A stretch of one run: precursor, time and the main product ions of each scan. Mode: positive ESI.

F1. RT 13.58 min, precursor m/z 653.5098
productMz = [653.513,651.497,344.234,346.251,180.114,429.230,324.215,573.519,288.168,651.691,297.180,619.567,79.052,628.764];
abundance = [100,72,9,8,5,4,4,4,4,4,4,4,3,3];

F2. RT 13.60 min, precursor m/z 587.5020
productMz = [587.506,585.481,523.444,133.097,371.327,584.476,135.113,252.277,569.502,570.539,524.448,175.147,109.090,147.118];
abundance = [100,14,8,8,6,5,5,5,5,5,4,4,4,4];

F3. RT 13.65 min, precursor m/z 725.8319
productMz = [725.833,723.847,438.285,724.175,718.505,553.364,723.603,641.426,546.077,233.175,409.270,554.878,722.556,718.840];
abundance = [100,6,4,4,3,2,2,2,2,2,2,2,2,2];

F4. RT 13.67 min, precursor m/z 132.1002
productMz = [132.103,86.095,121.965,115.964,111.020];
abundance = [100,66,33,7,6];

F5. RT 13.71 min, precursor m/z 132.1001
productMz = [86.093,132.101,121.966,123.964,115.966,89.000,106.014];
abundance = [100,87,26,19,13,12,9];

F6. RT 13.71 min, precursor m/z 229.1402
productMz = [229.140,143.997,119.961,186.101,149.065,163.963,221.042];
abundance = [100,15,6,5,5,4,3];

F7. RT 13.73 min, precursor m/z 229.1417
productMz = [229.141,119.974,206.990,118.968,137.975,163.968,181.973,99.035,100.120];
abundance = [100,15,12,10,10,9,9,9,5];

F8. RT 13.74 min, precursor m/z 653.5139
productMz = [653.510,651.499,282.281,300.290,344.233,638.619,346.253,180.075,264.272,373.307,636.569,650.645,234.169,651.752];
abundance = [100,71,19,19,10,9,9,8,8,7,7,7,6,6];

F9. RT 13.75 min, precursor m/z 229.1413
productMz = [229.141,119.976,163.948,174.100,187.084,186.981,123.966,148.084,188.950];
abundance = [100,13,7,7,7,7,7,5,3];

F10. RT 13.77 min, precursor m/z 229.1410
productMz = [229.140,147.952,163.962,168.068,186.962,119.953,183.968,205.979];
abundance = [100,15,11,10,10,8,7,6];

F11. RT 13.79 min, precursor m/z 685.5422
productMz = [685.541,682.641,664.628,683.530,683.568,101.068,683.634,300.290,665.633,682.596,282.280,631.487,445.376,683.393];
abundance = [100,29,15,15,14,13,10,9,8,7,7,6,5,5];

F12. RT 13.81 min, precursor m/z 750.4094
productMz = [709.383,711.383,710.383,712.391,693.348,746.514,710.298,387.213,747.496,750.405,184.070,712.293,471.155,694.357];
abundance = [100,45,41,16,7,6,5,4,4,4,3,3,3,3];

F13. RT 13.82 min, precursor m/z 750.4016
productMz = [709.378,710.380,711.381,712.392,693.353,695.352,694.354,746.537,747.531,471.156,632.442,679.595,307.252,480.839];
abundance = [100,55,44,20,12,6,5,4,4,4,3,3,3,3];

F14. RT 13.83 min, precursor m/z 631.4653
productMz = [631.467,629.515,324.201,307.261,267.130,560.499,628.492,561.523,613.529,268.138,225.040,371.097,324.159,120.087];
abundance = [100,31,24,18,16,15,11,10,8,8,7,6,6,6];

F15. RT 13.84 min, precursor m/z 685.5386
productMz = [685.535,683.557,682.630,683.631,664.623,101.065,682.554,300.283,301.295,665.638,683.433,264.269,271.285,454.396];
abundance = [100,25,16,11,11,11,10,6,5,5,5,5,4,4];

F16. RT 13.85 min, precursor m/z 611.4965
productMz = [611.498,609.487,608.418,609.410,523.455,411.317,335.292,366.148,570.493,159.110,214.157,339.298,189.163,607.133];
abundance = [100,55,25,11,8,6,5,5,4,4,4,4,4,4];

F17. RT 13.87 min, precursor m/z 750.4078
productMz = [709.382,710.385,711.382,712.382,693.354,695.355,750.406,653.321,331.147];
abundance = [100,46,39,16,10,4,3,2,2];

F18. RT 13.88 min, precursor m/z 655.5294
productMz = [655.527,653.513,346.247,652.485,638.609,330.252,282.287,180.109,247.164,289.183,635.567,433.397,587.443,356.363];
abundance = [100,81,14,5,5,4,4,3,2,2,2,2,2,2];

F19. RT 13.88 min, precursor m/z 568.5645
productMz = [568.568,282.281,300.291,326.266,301.293,264.268,328.315,565.423,283.281,310.318,107.083,311.315,312.325,553.686];
abundance = [100,38,32,17,17,15,15,13,9,9,8,8,8,7];

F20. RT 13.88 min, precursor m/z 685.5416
productMz = [685.541,683.551,282.279,664.622,683.636,682.634,682.549,300.290,560.498,382.372,683.405,307.154,665.613,264.274];
abundance = [100,30,20,20,19,12,7,7,7,6,6,6,6,6];

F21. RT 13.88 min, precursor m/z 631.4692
productMz = [631.465,629.504,561.508,267.134,560.509,324.202,307.261,615.535,305.243,628.501,613.532,95.084,215.141,326.218];
abundance = [100,55,27,27,26,16,11,11,11,10,9,9,7,7];

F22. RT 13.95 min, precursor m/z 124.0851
productMz = [124.085,105.951];
abundance = [100,1];

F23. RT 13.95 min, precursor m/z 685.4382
productMz = [685.441,683.561,683.501,682.555,263.155,445.361,451.331,197.109,682.626,664.628,81.066,282.288,604.522,406.294];
abundance = [100,44,12,6,5,5,5,4,4,4,4,4,4,4];

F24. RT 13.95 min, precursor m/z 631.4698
productMz = [631.469,629.511,324.210,307.260,628.508,267.131,560.480,330.245,615.545,325.207,562.532,563.435,417.382,177.174];
abundance = [100,37,21,20,19,17,13,10,10,9,8,7,7,7];

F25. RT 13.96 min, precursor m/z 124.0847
productMz = [124.085,83.056];
abundance = [100,1];

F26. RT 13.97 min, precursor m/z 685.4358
productMz = [685.432,683.539,682.638,370.455,363.916,682.474,683.668,631.460,227.075,377.186,143.141,319.222,482.310,683.405];
abundance = [100,20,12,5,4,4,4,4,4,4,3,3,3,3];

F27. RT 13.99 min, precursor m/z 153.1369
productMz = [153.136,98.054,108.078,84.062];
abundance = [100,7,5,4];

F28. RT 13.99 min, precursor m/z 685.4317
productMz = [685.436,683.557,683.528,682.650,631.465,682.545,683.646,664.620,666.451,328.095,337.263,405.288,646.938,669.224];
abundance = [100,18,15,9,7,7,6,5,4,4,4,4,4,4];

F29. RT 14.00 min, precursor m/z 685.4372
productMz = [685.435,683.558,682.540,681.536,683.624,683.458,682.653,395.939,682.624,595.548,666.446,633.400,184.071,549.541];
abundance = [100,30,9,6,5,5,4,3,3,3,3,3,3,3];

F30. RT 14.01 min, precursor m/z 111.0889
productMz = [97.007,106.013,88.002,109.016,78.996,88.998,107.008,111.089,100.013,101.011,83.052,108.010,98.003,97.976];
abundance = [100,63,52,20,13,13,13,11,9,7,7,6,5,4];

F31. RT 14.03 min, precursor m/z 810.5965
productMz = [184.072,810.602,185.078,186.075,685.540,749.501,751.547,86.094,199.995,807.684,679.552,496.329,525.375,176.117];
abundance = [100,52,7,5,4,4,3,3,3,3,3,3,3,3];

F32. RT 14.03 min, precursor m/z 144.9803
productMz = [121.964,144.980,131.961,123.963,133.959,132.956];
abundance = [100,47,15,13,4,3];

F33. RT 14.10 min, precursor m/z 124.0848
productMz = [124.085,83.056];
abundance = [100,2];

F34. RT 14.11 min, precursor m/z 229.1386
productMz = [229.140,145.952,163.961,130.083,186.977,119.973,121.971,129.051,129.966];
abundance = [100,34,16,14,8,8,7,7,5];

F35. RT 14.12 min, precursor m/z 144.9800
productMz = [121.964,144.980,131.959,123.961,133.957];
abundance = [100,78,21,12,4];

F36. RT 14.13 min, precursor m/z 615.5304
productMz = [613.513,615.529,612.500,612.454,137.128,333.271,571.497,133.098,201.160,163.117,216.200,570.493,449.308,514.432];
abundance = [100,68,16,12,9,9,9,9,8,7,5,5,4,4];

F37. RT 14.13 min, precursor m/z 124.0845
productMz = [124.085,123.090,123.961,123.877];
abundance = [100,15,13,2];

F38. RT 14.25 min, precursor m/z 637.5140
productMz = [637.516,635.492,634.450,634.493,330.243,634.386,618.609,585.731,287.197,180.180,173.060,395.234,493.382,529.505];
abundance = [100,17,16,12,12,6,4,3,3,3,3,3,3,3];

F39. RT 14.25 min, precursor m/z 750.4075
productMz = [709.382,711.376,710.381,712.378,746.496,747.550,693.348,695.356,184.072,748.612,746.845,687.538,697.359,361.275];
abundance = [100,42,25,23,10,10,7,7,6,6,6,6,6,5];

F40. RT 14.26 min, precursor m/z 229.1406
productMz = [229.140,142.991,163.967,186.976,117.977,125.070,145.954,141.983,204.990,183.968];
abundance = [100,19,14,13,7,7,6,4,4,4];

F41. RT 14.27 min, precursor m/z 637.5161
productMz = [637.514,330.251,634.483,634.439,635.441,635.502,331.259,618.606,593.530,251.200,528.904,264.263,157.115,191.095];
abundance = [100,22,20,17,12,11,7,4,3,3,3,2,2,2];

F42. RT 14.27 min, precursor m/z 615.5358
productMz = [613.516,615.533,612.511,581.451,161.131,279.096,107.083,305.249,569.496,203.176,204.181,417.373,135.110,207.201];
abundance = [100,39,17,9,5,5,4,4,4,4,4,4,4,4];

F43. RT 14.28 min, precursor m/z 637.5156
productMz = [637.518,634.444,330.253,635.509,635.454,331.256,264.272,547.512,555.444,332.257,509.532,265.965,267.123,622.541];
abundance = [100,47,27,20,13,13,6,5,5,5,5,4,4,4];

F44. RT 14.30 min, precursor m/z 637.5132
productMz = [637.517,634.479,634.435,330.252,635.490,635.450,618.613,594.347,321.285,331.260,525.700,382.248,329.243,332.260];
abundance = [100,25,25,17,13,10,5,5,4,4,4,4,4,3];

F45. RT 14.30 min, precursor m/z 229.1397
productMz = [229.137,163.959,149.063,163.997,142.990,173.065,90.976,150.064,213.134,188.116];
abundance = [100,14,8,8,7,7,7,6,5,4];

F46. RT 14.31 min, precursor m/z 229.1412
productMz = [229.142,186.978,123.091,190.098,145.950,189.109,163.958,188.977,213.123,164.972,184.884];
abundance = [100,17,9,8,7,7,6,6,6,5,4];

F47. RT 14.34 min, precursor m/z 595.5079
productMz = [595.503,264.270,592.470,576.573,328.316,593.468,265.264,577.562,577.598,593.543,553.502,369.190,454.418,282.274];
abundance = [100,34,17,15,9,7,6,6,5,5,4,4,4,4];

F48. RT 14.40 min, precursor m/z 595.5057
productMz = [595.506,592.473,592.499,593.481,264.264,575.537,310.305,163.144,194.991,549.471,111.113,552.292,508.185,95.083];
abundance = [100,7,7,7,6,6,5,5,5,4,4,4,4,3];

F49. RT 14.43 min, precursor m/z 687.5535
productMz = [687.554,684.565,685.563,617.511,618.512,447.384,685.430,438.284,157.106,229.190,263.156,302.708,421.164,595.446];
abundance = [100,10,9,9,8,5,5,3,3,3,3,3,3,3];

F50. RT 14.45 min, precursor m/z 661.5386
productMz = [661.539,658.548,659.557,657.545,263.160,421.361,306.201,658.435,562.453,592.484,114.109,323.199,157.103,137.128];
abundance = [100,47,45,18,7,7,7,7,6,6,6,6,5,5];

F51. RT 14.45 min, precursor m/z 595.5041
productMz = [595.504,592.475,138.138,593.304,193.193,593.487,266.262,311.301,391.258,592.540,284.294,374.090,577.512,282.280];
abundance = [100,14,6,5,5,5,4,4,4,4,4,4,4,3];

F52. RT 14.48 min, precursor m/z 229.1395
productMz = [229.140,163.961,119.967,189.116,131.959,187.084,129.966];
abundance = [100,12,8,8,6,5,4];

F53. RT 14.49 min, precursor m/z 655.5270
productMz = [655.530,653.512,275.162,591.520,595.491,360.255,389.782,277.212,395.306,553.683,223.133,344.235,284.313,652.433];
abundance = [100,38,8,3,3,3,3,3,3,3,3,3,3,3];

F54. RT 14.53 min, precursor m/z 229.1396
productMz = [229.141,190.102,121.071,90.976,227.117,119.977,141.975,163.968,198.090,144.981];
abundance = [100,13,12,10,8,7,6,6,5,5];

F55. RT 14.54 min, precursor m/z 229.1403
productMz = [229.141,182.967,149.071,188.121,163.964,164.001,145.951];
abundance = [100,15,14,12,8,7,6];

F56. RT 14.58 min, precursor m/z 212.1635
productMz = [212.161,130.083,173.096,153.161,111.036,170.192];
abundance = [100,71,25,24,20,14];

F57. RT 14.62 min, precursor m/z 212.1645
productMz = [212.161,130.088,122.955,170.188,207.015,97.093,171.076,163.179,145.042];
abundance = [100,61,16,16,15,14,14,12,11];

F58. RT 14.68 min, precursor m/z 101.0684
productMz = [101.069,98.005,89.000];
abundance = [100,17,13];

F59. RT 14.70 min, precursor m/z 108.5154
productMz = [87.001,96.007,98.012,77.995,86.003,78.995,99.014,88.999,105.014,88.003,97.007,106.013,100.013,84.000];
abundance = [100,71,38,24,21,12,10,10,9,9,9,8,6,5];

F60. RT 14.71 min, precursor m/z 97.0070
productMz = [87.002,90.946,77.998,97.008,86.943];
abundance = [100,52,28,18,12];

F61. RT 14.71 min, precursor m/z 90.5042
productMz = [87.002,88.001,77.996,88.999,78.997];
abundance = [100,26,8,6,5];

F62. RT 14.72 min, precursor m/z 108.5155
productMz = [87.002,96.008,98.011,86.005,77.997,95.009,105.011,82.995,102.946,88.003,97.010,106.015,100.012];
abundance = [100,64,32,15,10,5,5,3,3,3,3,3,2];

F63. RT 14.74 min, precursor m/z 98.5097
productMz = [96.007,87.001,97.007,88.004,77.999,86.004,90.944,95.010,78.998,88.026,88.998,91.007,90.004];
abundance = [100,79,72,27,10,10,8,6,5,4,4,4,3];

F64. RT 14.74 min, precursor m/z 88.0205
productMz = [77.996,86.003,76.999,81.945];
abundance = [100,33,11,10];

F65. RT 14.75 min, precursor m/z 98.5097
productMz = [87.002,96.007,97.008,88.002,78.996,77.997,79.016,90.945,90.008,89.005,86.019,86.007,81.995,87.085];
abundance = [100,70,45,25,14,10,9,8,7,6,5,5,4,4];

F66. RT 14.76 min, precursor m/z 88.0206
productMz = [86.003,77.998,84.037,84.974];
abundance = [100,87,55,27];

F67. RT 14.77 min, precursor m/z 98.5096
productMz = [87.002,96.008,97.006,88.002,77.995,78.998,77.965,74.935,79.993,86.005,82.994,86.981,95.011];
abundance = [100,44,30,18,5,4,4,4,4,4,3,3,3];

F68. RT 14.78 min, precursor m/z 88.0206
productMz = [86.003,77.996,85.002,86.074];
abundance = [100,52,23,23];

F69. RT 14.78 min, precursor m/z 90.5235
productMz = [87.001,88.021,88.001,77.996,79.016,88.999,86.946];
abundance = [100,17,15,13,6,3,3];

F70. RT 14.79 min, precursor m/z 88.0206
productMz = [86.003,77.995,83.994,85.003,82.992];
abundance = [100,82,16,13,12];

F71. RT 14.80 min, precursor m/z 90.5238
productMz = [87.001,77.996,88.020,88.002,79.015,86.930,78.995,87.045];
abundance = [100,14,12,11,7,3,3,3];

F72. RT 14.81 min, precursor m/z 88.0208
productMz = [77.996,86.004,76.997];
abundance = [100,63,16];

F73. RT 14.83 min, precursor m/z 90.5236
productMz = [87.002,77.996,88.021,88.003,79.015];
abundance = [100,18,14,6,5];

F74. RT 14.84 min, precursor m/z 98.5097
productMz = [87.002,96.007,77.996,97.008,74.933,88.001,96.053,95.011,96.993,86.005];
abundance = [100,94,24,22,6,6,5,4,4,3];

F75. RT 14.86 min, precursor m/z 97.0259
productMz = [87.001,78.000,88.060,86.024,90.944];
abundance = [100,15,8,6,5];

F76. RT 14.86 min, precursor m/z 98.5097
productMz = [87.002,96.006,77.996,97.006,86.006,86.971,90.949,87.071,91.027,95.028,88.011,88.951,86.903];
abundance = [100,76,11,8,8,6,4,4,4,3,3,2,2];

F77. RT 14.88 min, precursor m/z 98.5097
productMz = [87.001,96.007,95.008,90.948,77.995,88.000,87.115,97.006,78.997,96.120,86.003,88.020,87.034];
abundance = [100,86,7,7,6,5,4,4,3,3,2,2,2];

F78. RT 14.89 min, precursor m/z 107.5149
productMz = [93.017,86.003,95.009,104.016,104.039,96.006,92.015,79.035,82.977,84.011,88.904];
abundance = [100,74,37,20,18,16,15,14,13,11,6];

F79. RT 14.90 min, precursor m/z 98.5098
productMz = [87.001,96.007,77.996,86.004,95.009,90.945,88.000,97.006,96.853];
abundance = [100,74,20,17,12,6,3,2,2];

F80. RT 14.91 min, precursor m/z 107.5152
productMz = [93.019,84.013,86.998,95.010,105.014,75.008,104.015,99.003,86.004,98.008,85.992,79.020,90.900,88.951];
abundance = [100,56,20,18,14,14,14,13,13,12,10,8,8,7];

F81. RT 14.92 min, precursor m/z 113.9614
productMz = [113.961,90.945,100.939,108.955,104.007,97.967,100.018,109.008,110.012,81.011,112.044,99.019];
abundance = [100,27,8,6,1,1,1,1,1,1,1,1];

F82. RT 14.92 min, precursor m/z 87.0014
productMz = [87.002,75.049,84.013,77.000,85.014];
abundance = [100,45,37,35,32];

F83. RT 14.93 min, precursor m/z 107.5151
productMz = [86.005,93.019,95.009,76.997,84.012,104.023,95.026,82.977,87.000,104.899];
abundance = [100,99,57,38,36,23,17,15,14,7];

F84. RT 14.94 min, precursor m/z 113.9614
productMz = [113.961,90.945,108.955,100.941,102.006,91.947,107.022,81.015,101.990,111.967,91.997];
abundance = [100,28,7,6,1,1,1,1,1,1,1];

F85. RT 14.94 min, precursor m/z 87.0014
productMz = [84.012,87.002,75.006];
abundance = [100,39,24];

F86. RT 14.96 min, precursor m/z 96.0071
productMz = [87.002,96.007,77.996,90.945,86.005,89.959,88.952,91.999,81.936,88.001,85.002];
abundance = [100,54,16,12,8,4,4,3,3,2,2];

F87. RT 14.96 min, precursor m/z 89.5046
productMz = [87.002,88.001,77.997,86.005,74.937];
abundance = [100,9,6,6,3];

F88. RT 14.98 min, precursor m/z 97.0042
productMz = [87.002,77.996,90.944,86.003,97.008,82.995,95.011,88.004,81.935,88.950];
abundance = [100,17,16,9,6,4,4,3,2,2];

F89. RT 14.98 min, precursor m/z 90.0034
productMz = [87.002,86.004,77.996,88.021,88.003,79.056,82.993];
abundance = [100,15,8,7,4,3,3];

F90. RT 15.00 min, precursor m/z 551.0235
productMz = [526.994,538.502,527.498,538.998,539.497,528.005,115.958,133.971,548.507,536.988,537.503,544.773,187.999,517.985];
abundance = [100,91,22,21,13,12,10,9,7,6,6,5,5,4];

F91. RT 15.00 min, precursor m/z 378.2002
productMz = [355.194,335.163,356.195,334.162,321.208,296.889,353.191,339.377,165.969,224.979,350.200,143.980,158.005,339.221];
abundance = [100,47,21,13,11,11,11,10,10,10,9,9,9,9];

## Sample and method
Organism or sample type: Mus musculus
Mass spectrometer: maXis
Study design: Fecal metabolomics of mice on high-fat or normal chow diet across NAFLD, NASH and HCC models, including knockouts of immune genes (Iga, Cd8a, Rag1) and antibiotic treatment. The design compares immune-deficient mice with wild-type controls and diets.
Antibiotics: none
Health: NASH, HCC, no IgA
Method: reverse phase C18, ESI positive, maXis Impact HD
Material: feces
Genotype: Iga knockout
Time: 11 months
Extract: ethanol-water (9:1)
Treatment: high-fat diet
Strain: C57Bl/6
Dataset: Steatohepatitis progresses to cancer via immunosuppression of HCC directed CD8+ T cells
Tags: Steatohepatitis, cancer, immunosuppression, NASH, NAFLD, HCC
